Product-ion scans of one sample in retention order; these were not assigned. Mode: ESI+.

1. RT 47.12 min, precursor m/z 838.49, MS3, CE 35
337.3905; 53 | 365.2982; 86 | 577.5286; 94 |
594.4059; 999 | 609.4280; 295 | 741.2178; 63 |
821.4300; 289

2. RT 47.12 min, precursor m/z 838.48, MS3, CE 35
337.3285; 44 | 365.2367; 168 | 577.3726; 132 |
581.5316; 31 | 594.3858; 999 | 609.4930; 238 |
821.4082; 290

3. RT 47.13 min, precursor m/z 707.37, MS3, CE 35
282.2101; 50 | 417.1078; 43 | 445.1220; 132 |
463.2751; 46 | 507.2722; 61 | 525.0880; 40 |
542.2959; 101 | 544.3516; 135 | 565.2300; 51 |
608.3752; 84 | 661.3009; 76 | 662.4775; 35 |
672.1808; 61 | 679.4286; 318 | 689.3856; 999

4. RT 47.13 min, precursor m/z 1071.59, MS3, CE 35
350.2599; 51 | 476.3396; 46 | 492.5769; 49 |
528.2100; 62 | 547.4249; 55 | 565.3464; 185 |
591.3456; 47 | 599.5343; 48 | 609.3920; 301 |
664.4700; 211 | 667.0665; 44 | 707.4360; 56 |
772.7389; 54 | 775.6047; 79 | 791.6505; 61 |
799.5857; 64 | 809.3673; 310 | 827.4973; 463 |
861.3585; 103 | 871.4681; 119 | 908.6632; 183 |
917.8472; 73 | 929.4811; 117 | 972.4508; 88 |
1025.6432; 88 | 1026.5891; 113 | 1043.6956; 359 |
1053.6459; 999

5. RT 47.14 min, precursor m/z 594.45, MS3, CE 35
183.0401; 49 | 230.1028; 90 | 250.1119; 40 |
252.1359; 65 | 337.2010; 458 | 365.1655; 769 |
440.3583; 83 | 462.3938; 158 | 577.4311; 999

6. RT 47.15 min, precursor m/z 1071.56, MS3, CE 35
337.2285; 62 | 365.1687; 86 | 547.2983; 134 |
609.3845; 305 | 661.7050; 60 | 664.4682; 240 |
689.4299; 84 | 696.4627; 107 | 707.4774; 91 |
766.5001; 107 | 772.5242; 62 | 781.3951; 71 |
791.4243; 85 | 809.5652; 207 | 811.5214; 64 |
826.8723; 86 | 827.5708; 582 | 871.5886; 67 |
908.3325; 122 | 917.6549; 89 | 929.4717; 138 |
956.4771; 72 | 958.5820; 65 | 972.3171; 87 |
1025.7437; 73 | 1035.5391; 86 | 1043.6519; 396 |
1053.5280; 999

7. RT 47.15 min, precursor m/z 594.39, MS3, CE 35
182.9590; 56 | 212.9801; 44 | 230.1181; 34 |
250.3113; 36 | 337.1425; 640 | 365.2821; 999 |
440.2003; 115 | 462.3075; 146 | 533.2996; 35 |
577.3453; 798

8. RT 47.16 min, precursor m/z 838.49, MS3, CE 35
559.6271; 30 | 577.1263; 114 | 594.3729; 999 |
609.4097; 167 | 724.4831; 31 | 821.5421; 298

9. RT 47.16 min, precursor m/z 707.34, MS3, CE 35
282.0606; 51 | 314.8769; 33 | 417.0016; 63 |
445.0515; 176 | 507.1376; 54 | 542.2519; 53 |
544.3438; 180 | 546.9722; 57 | 547.6628; 31 |
565.4374; 34 | 590.2715; 30 | 608.2792; 34 |
644.3582; 98 | 661.5312; 33 | 662.3442; 72 |
679.4193; 371 | 689.4127; 999

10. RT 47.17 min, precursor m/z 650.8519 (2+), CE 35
230.1888; 50 | 255.1679; 59 | 299.9637; 43 |
355.4514; 40 | 418.4764; 100 | 435.2932; 93 |
463.0878; 421 | 505.0115; 70 | 538.2714; 34 |
542.2641; 51 | 594.3336; 609 | 707.3694; 974 |
722.2960; 52 | 741.4870; 102 | 779.1155; 150 |
838.4890; 999 | 852.3865; 186 | 853.3510; 70 |
1001.8041; 234 | 1071.6069; 692

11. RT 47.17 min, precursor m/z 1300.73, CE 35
577.3193; 89 | 594.4685; 652 | 609.4011; 106 |
820.9848; 36 | 821.6836; 36 | 827.4821; 66 |
838.4957; 661 | 861.4091; 50 | 984.6531; 43 |
1001.4684; 338 | 1043.4106; 37 | 1053.5935; 69 |
1071.6544; 999 | 1100.1003; 30 | 1100.7415; 68 |
1168.6609; 91 | 1208.8147; 31 | 1252.0950; 37 |
1264.4546; 55 | 1265.2885; 32 | 1278.5508; 72 |
1281.6663; 55 | 1282.8199; 211 | 1283.6766; 437

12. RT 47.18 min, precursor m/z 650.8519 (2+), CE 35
230.1583; 120 | 300.0944; 84 | 418.2594; 41 |
435.2014; 86 | 463.2034; 335 | 464.3191; 32 |
560.3251; 60 | 594.3748; 799 | 595.4549; 68 |
689.3560; 34 | 707.3652; 866 | 708.4703; 162 |
741.5049; 58 | 838.4617; 999 | 839.5947; 139 |
1001.4992; 164 | 1071.5682; 754 | 1072.5243; 124

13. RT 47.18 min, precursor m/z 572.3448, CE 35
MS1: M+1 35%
245.1523; 107 | 376.3623; 404 | 413.3527; 47 |
441.3388; 222 | 473.3464; 999 | 554.3542; 192

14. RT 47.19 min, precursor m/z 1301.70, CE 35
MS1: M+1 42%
577.2545; 130 | 594.3967; 756 | 595.3713; 102 |
609.5116; 111 | 664.3815; 31 | 741.5601; 50 |
821.4258; 83 | 827.5272; 47 | 838.4921; 679 |
839.4692; 137 | 861.5277; 47 | 888.6730; 33 |
984.5374; 52 | 1001.5896; 502 | 1002.6389; 124 |
1043.5216; 48 | 1053.6335; 77 | 1071.6001; 999 |
1072.7075; 196 | 1100.5393; 85 | 1168.5623; 86 |
1264.3042; 103 | 1265.5212; 44 | 1276.6543; 37 |
1282.0361; 93 | 1282.8962; 194 | 1283.7224; 417 |
1284.7263; 168

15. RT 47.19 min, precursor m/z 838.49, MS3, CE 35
267.4431; 349 | 594.5082; 999

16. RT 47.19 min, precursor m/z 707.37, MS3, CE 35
579.4090; 999 | 661.7875; 429 | 689.3897; 659

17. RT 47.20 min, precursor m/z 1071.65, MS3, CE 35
365.1248; 318 | 408.3070; 59 | 469.4004; 70 |
477.5217; 88 | 542.1881; 168 | 609.4033; 199 |
664.4131; 327 | 673.0877; 88 | 681.5151; 71 |
689.2528; 85 | 696.6716; 71 | 717.6771; 108 |
772.5862; 124 | 791.6326; 65 | 799.4967; 79 |
809.4879; 232 | 827.5118; 939 | 841.6830; 62 |
843.6011; 60 | 908.6293; 160 | 927.7678; 69 |
929.3601; 95 | 940.9080; 109 | 958.6204; 58 |
974.7749; 67 | 1035.6561; 94 | 1043.6759; 428 |
1053.6467; 999

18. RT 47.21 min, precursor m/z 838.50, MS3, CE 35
365.2364; 258 | 577.3878; 103 | 594.4231; 999 |
609.3592; 244 | 821.2023; 236 | 821.8849; 35

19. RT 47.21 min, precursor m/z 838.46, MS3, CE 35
336.8997; 37 | 365.0881; 104 | 577.1794; 219 |
581.8864; 51 | 594.3481; 999 | 609.4170; 382 |
724.4734; 51 | 821.2545; 331

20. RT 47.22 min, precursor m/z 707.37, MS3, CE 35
245.2720; 70 | 282.1122; 76 | 372.0865; 30 |
427.4585; 46 | 445.1210; 244 | 463.2797; 36 |
475.1367; 39 | 507.2156; 50 | 514.4618; 54 |
542.1868; 69 | 544.2979; 110 | 565.2773; 117 |
590.1239; 33 | 592.2335; 42 | 661.2307; 77 |
662.2982; 35 | 679.4753; 503 | 689.3078; 999

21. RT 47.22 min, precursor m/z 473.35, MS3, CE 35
195.0036; 62 | 217.0960; 86 | 245.0396; 447 |
279.2122; 302 | 342.1992; 217 | 358.3177; 33 |
360.3542; 519 | 376.3393; 999 | 386.2713; 43 |
427.3207; 55 | 455.2956; 165

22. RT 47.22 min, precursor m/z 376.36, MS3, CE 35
217.1114; 240 | 245.0542; 999 | 279.1979; 101 |
358.2092; 92

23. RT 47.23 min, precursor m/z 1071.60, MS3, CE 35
314.4530; 46 | 337.0943; 60 | 365.2700; 61 |
542.3124; 44 | 581.7538; 54 | 582.5552; 43 |
609.3184; 167 | 633.3986; 48 | 649.4658; 90 |
664.4901; 115 | 666.4418; 52 | 707.5143; 61 |
714.8200; 43 | 738.7109; 57 | 766.4653; 42 |
772.2538; 90 | 781.6433; 43 | 809.4185; 332 |
827.3094; 459 | 827.9438; 59 | 843.5822; 60 |
871.7742; 49 | 901.8036; 88 | 908.2761; 66 |
972.2063; 59 | 1026.6266; 52 | 1043.6711; 352 |
1053.6836; 999

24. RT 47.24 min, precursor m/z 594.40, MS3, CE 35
183.1356; 59 | 230.1895; 144 | 252.1140; 62 |
337.2782; 793 | 365.2432; 999 | 423.0958; 39 |
434.3544; 50 | 440.2858; 133 | 462.3356; 195 |
577.4062; 960

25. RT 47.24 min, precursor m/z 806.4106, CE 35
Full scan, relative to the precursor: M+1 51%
227.0319; 32 | 326.1948; 158 | 374.2374; 39 |
382.1240; 32 | 397.2990; 56 | 445.2581; 43 |
471.2268; 76 | 473.2254; 105 | 491.3429; 746 |
524.3862; 106 | 542.3391; 127 | 570.3248; 36 |
613.4478; 184 | 623.3405; 111 | 638.4475; 446 |
641.3412; 999 | 735.4516; 54 | 788.5091; 99

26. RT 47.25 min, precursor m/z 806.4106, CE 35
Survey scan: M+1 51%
326.2118; 149 | 397.2599; 59 | 445.2933; 38 |
453.2889; 31 | 471.2711; 55 | 472.7080; 39 |
473.3866; 102 | 474.3852; 31 | 491.2761; 784 |
492.4205; 224 | 524.2838; 80 | 542.3249; 109 |
570.3654; 34 | 613.4317; 124 | 614.4621; 44 |
623.3708; 81 | 624.3812; 43 | 638.3904; 428 |
639.3587; 160 | 641.3983; 999 | 642.3630; 330 |
735.3752; 49 | 788.4402; 97 | 789.4672; 52

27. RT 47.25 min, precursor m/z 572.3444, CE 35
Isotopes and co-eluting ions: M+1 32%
197.0327; 35 | 217.0925; 33 | 245.1029; 108 |
376.2552; 428 | 413.3877; 42 | 441.3498; 285 |
473.4175; 999 | 554.3561; 220

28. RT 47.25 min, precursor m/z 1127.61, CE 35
881.8918; 284 | 905.0892; 823 | 928.3347; 176 |
1013.6174; 254 | 1051.6315; 424 | 1097.5439; 375 |
1099.0148; 999

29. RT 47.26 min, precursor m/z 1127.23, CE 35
455.1725; 519 | 708.4648; 730 | 895.6571; 265 |
911.7131; 387 | 977.6915; 361 | 993.7112; 416 |
997.3235; 999 | 1013.4211; 149 | 1062.9618; 410 |
1094.1360; 663 | 1096.7788; 729 | 1109.8834; 372 |
1123.4866; 314

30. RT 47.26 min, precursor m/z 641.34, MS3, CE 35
227.1611; 56 | 245.0862; 48 | 326.1170; 77 |
356.2289; 41 | 379.2513; 188 | 382.2491; 240 |
387.2104; 57 | 397.2527; 240 | 415.2556; 98 |
425.4304; 191 | 443.3637; 56 | 445.1099; 56 |
453.1066; 294 | 455.3083; 45 | 471.1684; 383 |
473.2184; 77 | 496.2967; 72 | 498.2888; 101 |
499.3520; 131 | 524.3145; 781 | 526.2325; 225 |
542.3720; 81 | 552.2403; 124 | 570.4042; 137 |
595.5059; 124 | 605.5305; 75 | 613.4637; 899 |
623.3467; 999

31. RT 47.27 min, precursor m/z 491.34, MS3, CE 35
199.1698; 118 | 227.0664; 584 | 265.1766; 76 |
326.1675; 999 | 473.2233; 80

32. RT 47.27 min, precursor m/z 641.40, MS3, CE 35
227.1287; 75 | 326.2128; 114 | 369.2056; 32 |
370.1684; 35 | 379.2923; 123 | 382.2043; 198 |
397.2317; 238 | 415.1323; 146 | 415.7488; 31 |
425.3147; 148 | 453.1580; 194 | 471.2521; 250 |
473.1901; 54 | 494.4772; 49 | 496.2865; 60 |
498.4891; 86 | 524.3355; 627 | 526.2097; 110 |
542.3135; 70 | 544.1490; 43 | 552.4866; 43 |
570.3837; 104 | 596.4966; 39 | 605.4445; 81 |
613.5703; 620 | 623.4230; 999

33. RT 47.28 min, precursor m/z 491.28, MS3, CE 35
199.1831; 79 | 227.0841; 447 | 265.1409; 76 |
326.1516; 999 | 394.1851; 32 | 473.3439; 119

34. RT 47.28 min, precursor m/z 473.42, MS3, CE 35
195.0260; 48 | 217.0807; 106 | 245.0365; 378 |
263.1019; 43 | 279.2193; 287 | 342.1233; 300 |
360.3192; 828 | 376.2343; 999 | 386.3173; 48 |
427.4063; 104 | 455.3849; 155

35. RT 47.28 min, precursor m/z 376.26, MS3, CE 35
217.0832; 246 | 245.0455; 999 | 279.2155; 104 |
358.1939; 62

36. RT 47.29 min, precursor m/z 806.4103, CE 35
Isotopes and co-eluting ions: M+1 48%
326.0965; 147 | 374.1249; 33 | 397.1761; 43 |
445.3738; 32 | 453.1963; 41 | 471.2811; 59 |
473.3056; 91 | 491.2809; 635 | 496.3055; 33 |
524.2950; 66 | 542.3311; 112 | 613.4632; 136 |
623.4108; 107 | 638.3503; 377 | 641.3365; 999 |
735.5198; 55 | 788.5069; 89

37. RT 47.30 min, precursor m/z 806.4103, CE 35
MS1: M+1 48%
326.1466; 150 | 397.2662; 41 | 445.3248; 40 |
471.3472; 57 | 473.4313; 85 | 474.2357; 32 |
491.2817; 654 | 492.3387; 180 | 499.3995; 32 |
524.2957; 86 | 542.3718; 107 | 613.4238; 107 |
614.4949; 33 | 623.4641; 97 | 638.3520; 373 |
639.3995; 114 | 641.3970; 999 | 642.3692; 274 |
735.3911; 47 | 788.3995; 79 | 789.4521; 30

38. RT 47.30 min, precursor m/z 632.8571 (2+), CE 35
313.1472; 199 | 468.2947; 129 | 469.4828; 280 |
476.8016; 246 | 526.7827; 47 | 536.4272; 202 |
541.8146; 107 | 550.4311; 310 | 582.4405; 206 |
583.4881; 36 | 609.9212; 122 | 615.6199; 52 |
666.2486; 88 | 683.4432; 91 | 695.4995; 38 |
762.5031; 57 | 779.3655; 157 | 796.3481; 155 |
809.5556; 77 | 935.6845; 42 | 938.6837; 42 |
952.6174; 999 | 953.6135; 132 | 1052.6816; 172 |
1099.7507; 172 | 1100.7816; 36

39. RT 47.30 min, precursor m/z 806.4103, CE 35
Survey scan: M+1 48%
227.1373; 33 | 326.1463; 145 | 327.2882; 79 |
397.2773; 31 | 398.3292; 32 | 471.2711; 30 |
472.3074; 43 | 473.2748; 44 | 474.1964; 88 |
491.3296; 484 | 492.3230; 564 | 493.3712; 79 |
525.3088; 42 | 542.3266; 57 | 543.3687; 104 |
613.3435; 48 | 614.4372; 161 | 623.3721; 32 |
624.3682; 104 | 638.3326; 141 | 639.4216; 396 |
640.6487; 84 | 641.5915; 403 | 642.4076; 999 |
643.3503; 215 | 736.3312; 51 | 789.5009; 138 |
790.4631; 39

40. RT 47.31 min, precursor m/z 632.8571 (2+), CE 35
313.1534; 229 | 468.4307; 106 | 469.3504; 330 |
470.4058; 47 | 476.9614; 273 | 526.7393; 56 |
536.5952; 200 | 542.0152; 118 | 550.5570; 482 |
582.4768; 207 | 583.5555; 65 | 610.2585; 91 |
615.5550; 47 | 624.1106; 69 | 666.3141; 73 |
683.4561; 73 | 762.3902; 50 | 779.3728; 160 |
780.4150; 65 | 796.3632; 132 | 809.5577; 58 |
938.6409; 43 | 952.6071; 999 | 953.6534; 340 |
1052.6564; 158 | 1053.5889; 82 | 1099.7340; 114 |
1100.7465; 79

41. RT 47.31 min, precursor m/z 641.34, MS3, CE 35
227.1483; 56 | 235.1316; 55 | 326.2208; 195 |
369.3366; 109 | 370.4833; 55 | 379.3495; 87 |
382.0807; 151 | 397.3317; 322 | 415.3746; 76 |
425.3981; 178 | 444.9871; 40 | 453.2555; 259 |
455.3092; 34 | 471.3440; 276 | 473.3411; 84 |
496.1633; 124 | 498.1917; 116 | 499.1489; 48 |
524.2957; 561 | 526.3156; 149 | 542.4824; 125 |
544.3262; 100 | 552.2353; 90 | 570.3821; 41 |
595.4338; 135 | 605.4999; 57 | 613.4891; 948 |
623.4360; 999

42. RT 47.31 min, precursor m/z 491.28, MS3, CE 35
199.1090; 32 | 227.0846; 610 | 265.2378; 88 |
326.2010; 999 | 394.3061; 34 | 473.2829; 50

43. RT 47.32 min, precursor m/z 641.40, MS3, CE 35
227.1651; 107 | 245.0577; 56 | 326.2443; 128 |
354.1984; 48 | 369.3546; 64 | 379.2037; 95 |
382.0970; 266 | 387.0944; 56 | 397.2853; 381 |
415.3182; 131 | 425.2596; 254 | 453.0499; 316 |
471.3478; 356 | 473.3118; 71 | 496.1301; 62 |
498.3039; 36 | 499.3308; 86 | 523.7153; 82 |
524.3680; 419 | 526.2829; 360 | 542.4352; 83 |
544.2187; 109 | 552.3813; 142 | 570.2540; 79 |
595.2191; 36 | 596.4623; 44 | 613.4060; 741 |
623.3859; 999

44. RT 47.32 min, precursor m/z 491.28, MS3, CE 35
199.0926; 116 | 227.1029; 619 | 265.1023; 74 |
326.1585; 999 | 404.0985; 51 | 445.2709; 30 |
473.1860; 75

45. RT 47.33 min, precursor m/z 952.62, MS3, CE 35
469.4332; 39 | 497.3521; 118 | 507.1841; 64 |
508.1108; 70 | 553.1618; 105 | 584.2120; 49 |
621.3904; 39 | 638.2156; 40 | 648.5637; 82 |
649.3433; 107 | 655.3820; 45 | 665.3040; 38 |
666.4178; 170 | 683.5570; 223 | 751.5535; 60 |
761.7912; 48 | 762.5820; 215 | 779.5621; 209 |
795.8524; 45 | 796.4766; 93 | 907.5939; 40 |
908.5833; 44 | 910.5059; 55 | 917.4942; 57 |
924.0213; 50 | 924.7383; 999 | 934.6082; 45 |
935.6214; 262

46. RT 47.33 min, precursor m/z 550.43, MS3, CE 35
226.1707; 68 | 247.1800; 47 | 251.3781; 109 |
270.1702; 45 | 315.4547; 79 | 327.4659; 120 |
357.3021; 86 | 383.4611; 139 | 420.2916; 428 |
423.6603; 118 | 427.3313; 244 | 468.4967; 159 |
471.5828; 48 | 477.1821; 178 | 485.7518; 144 |
486.8337; 159 | 492.3624; 169 | 493.8165; 281 |
497.3203; 144 | 500.1625; 181 | 500.8694; 268 |
519.4383; 137 | 520.5534; 134 | 528.0154; 559 |
533.4130; 999 | 536.4452; 664 | 538.8566; 95 |
541.7966; 629

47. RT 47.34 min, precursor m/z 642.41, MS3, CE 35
227.0827; 35 | 327.2191; 41 | 370.2544; 37 |
382.1548; 132 | 383.1202; 114 | 397.6108; 175 |
398.3655; 165 | 415.7988; 134 | 426.2528; 108 |
453.3727; 95 | 454.1777; 124 | 456.3628; 36 |
471.1110; 51 | 472.3795; 185 | 482.3323; 45 |
496.5500; 57 | 497.2930; 111 | 499.4086; 41 |
524.3252; 121 | 525.2065; 464 | 527.2192; 127 |
553.3221; 30 | 571.2319; 45 | 596.5565; 94 |
598.4269; 37 | 606.4278; 79 | 614.4082; 542 |
624.3060; 999

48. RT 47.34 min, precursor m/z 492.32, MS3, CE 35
199.0373; 110 | 200.1111; 56 | 227.0598; 572 |
228.1384; 350 | 265.3329; 80 | 266.1889; 93 |
326.1287; 725 | 327.1653; 999 | 446.3469; 105 |
474.3008; 121

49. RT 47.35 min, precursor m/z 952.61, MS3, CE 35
497.4698; 49 | 504.7442; 45 | 508.2074; 33 |
539.2139; 36 | 567.4545; 53 | 621.3309; 91 |
648.5125; 50 | 649.2341; 46 | 655.4437; 30 |
666.3852; 208 | 683.4380; 225 | 740.6384; 46 |
744.1120; 46 | 762.4824; 192 | 779.4167; 352 |
796.4958; 201 | 813.3085; 52 | 910.5425; 58 |
924.6644; 999 | 934.9260; 33 | 935.6568; 219

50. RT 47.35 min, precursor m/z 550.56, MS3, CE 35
200.1307; 77 | 228.0317; 59 | 243.8524; 41 |
270.3116; 126 | 340.2966; 67 | 427.8854; 213 |
463.0634; 220 | 468.5004; 74 | 476.8648; 181 |
479.7335; 87 | 485.4526; 64 | 491.0076; 60 |
493.8442; 804 | 500.8669; 72 | 513.8489; 79 |
519.5688; 141 | 528.0665; 441 | 529.5878; 92 |
533.4001; 575 | 536.3343; 606 | 537.0257; 383 |
541.2380; 186 | 541.9033; 999 | 543.6319; 91

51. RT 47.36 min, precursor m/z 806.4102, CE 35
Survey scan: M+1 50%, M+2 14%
227.0696; 34 | 326.1864; 155 | 397.1205; 41 |
445.4002; 45 | 471.2530; 70 | 473.3588; 115 |
491.2810; 687 | 524.3120; 67 | 542.4243; 107 |
613.4145; 164 | 623.4268; 94 | 638.4476; 445 |
641.3453; 999 | 735.3906; 35 | 788.5215; 84

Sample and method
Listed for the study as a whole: food metagenome, blank sample
Instrument: LTQ-FT (Thermo Fisher Scientific)
Run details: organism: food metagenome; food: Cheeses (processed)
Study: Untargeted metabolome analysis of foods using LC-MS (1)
